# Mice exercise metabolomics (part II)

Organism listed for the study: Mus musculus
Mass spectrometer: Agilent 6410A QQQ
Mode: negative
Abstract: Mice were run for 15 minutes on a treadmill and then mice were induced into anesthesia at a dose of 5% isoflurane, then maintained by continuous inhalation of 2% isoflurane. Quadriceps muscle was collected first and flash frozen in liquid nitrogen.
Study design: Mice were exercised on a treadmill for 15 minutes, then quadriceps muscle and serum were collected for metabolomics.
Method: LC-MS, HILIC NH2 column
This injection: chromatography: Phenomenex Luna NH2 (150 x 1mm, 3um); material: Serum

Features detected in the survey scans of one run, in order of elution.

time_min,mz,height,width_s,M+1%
14.52,445.054,1.7e3,8,-
14.52,293.033,1.0e3,13,-
14.53,255.076,2.0e3,12,-
14.53,425.074,1.1e3,11,-
14.53,302.781,1.1e3,24,-
14.55,387.119,2.5e3,13,-
14.57,368.757,1.2e3,56,-
14.57,388.127,8.2e2,16,-
14.58,248.045,1.2e3,13,-
14.58,156.915,1.2e3,23,-
14.58,980.284,1.1e3,7,-
14.58,345.094,1.0e3,8,-
14.60,196.928,1.0e3,12,-
14.65,156.992,2.0e3,98,-
14.65,90.938,8.2e2,57,-
14.68,72.972,1.6e3,70,-
14.68,292.829,1.3e3,23,-
14.68,171.139,1.1e3,54,-
14.68,94.982,9.0e2,31,-
14.68,78.962,8.3e2,9,-
14.72,232.927,1.6e3,20,-
14.72,192.959,1.0e3,51,-
14.72,213.946,8.3e2,13,-
14.73,110.901,2.4e3,73,-
14.73,108.904,2.3e3,71,-
14.77,325.024,1.4e3,7,-
14.77,114.982,1.4e3,29,-
14.77,114.927,1.2e3,101,-
14.78,294.824,1.6e3,61,-
14.80,176.047,1.2e3,48,-
14.80,225.103,9.0e2,10,-
14.80,296.819,8.9e2,38,-
14.82,134.929,1.2e3,29,-
14.82,124.009,1.1e3,58,-
14.82,92.930,8.5e2,13,-
14.83,157.125,1.8e3,72,-
14.85,239.037,1.7e3,11,-
14.85,112.898,1.3e3,54,-
14.85,94.981,9.3e2,8,-
14.85,248.810,8.4e2,11,-
14.87,310.796,3.3e3,49,-
14.87,198.909,1.2e3,49,-
14.87,306.774,8.7e2,49,-
14.88,230.847,1.5e3,55,-
14.88,386.726,1.1e3,46,-
14.88,366.761,9.9e2,53,-
14.90,312.793,1.7e3,28,-
14.90,304.779,1.5e3,56,-
14.92,172.883,1.2e3,57,-
14.92,206.869,8.3e2,39,-
14.93,220.889,2.4e3,75,-
14.93,188.905,1.6e3,78,-
14.93,384.729,1.2e3,50,-
14.93,136.937,9.0e2,12,-
14.95,60.995,2.4e3,79,-
14.95,136.895,8.0e2,9,-
14.97,143.111,1.0e3,20,-
14.98,248.047,8.7e2,9,-
15.00,132.940,2.9e3,68,-
15.00,116.963,1.8e3,61,-
15.00,489.281,1.1e3,7,-
15.00,246.816,9.5e2,17,-
15.02,238.861,1.8e3,13,-
15.02,374.774,9.0e2,43,-
15.03,302.783,1.4e3,46,-
15.05,228.850,1.8e3,64,-
15.07,196.924,8.7e2,21,-
15.08,270.852,9.5e2,15,-
15.10,138.943,1.7e3,106,-
15.13,488.285,8.0e2,17,-
15.15,380.008,9.7e2,5,-
15.17,383.990,1.1e3,17,-
15.17,529.851,8.7e2,10,-
15.18,729.024,9.8e2,10,-
15.18,210.088,8.0e2,9,-
15.20,283.266,2.6e3,37,-
15.20,487.284,2.1e3,61,-
15.20,132.940,2.0e3,33,-
15.20,455.921,2.0e3,14,-
15.20,503.274,1.2e3,58,-
15.20,470.259,9.5e2,16,-
15.20,531.850,8.3e2,17,-
15.22,493.891,2.9e3,13,17
15.22,491.898,2.6e3,13,22
15.22,143.048,2.5e3,11,-
15.22,727.026,2.3e3,9,-
15.22,288.070,2.1e3,10,-
15.22,128.037,2.0e3,17,-
15.22,380.010,1.5e3,16,-
15.22,1093.422,1.4e3,7,52
15.22,475.923,1.1e3,14,-
15.22,329.068,1.1e3,11,-
15.22,177.038,1.1e3,15,-
15.22,421.959,1.1e3,14,-
15.22,366.019,1.0e3,17,-
15.22,569.821,8.2e2,10,-
15.23,689.071,3.3e3,10,23
15.23,401.992,2.7e3,13,17
15.23,546.207,2.0e3,7,56
15.23,309.077,1.8e3,16,-
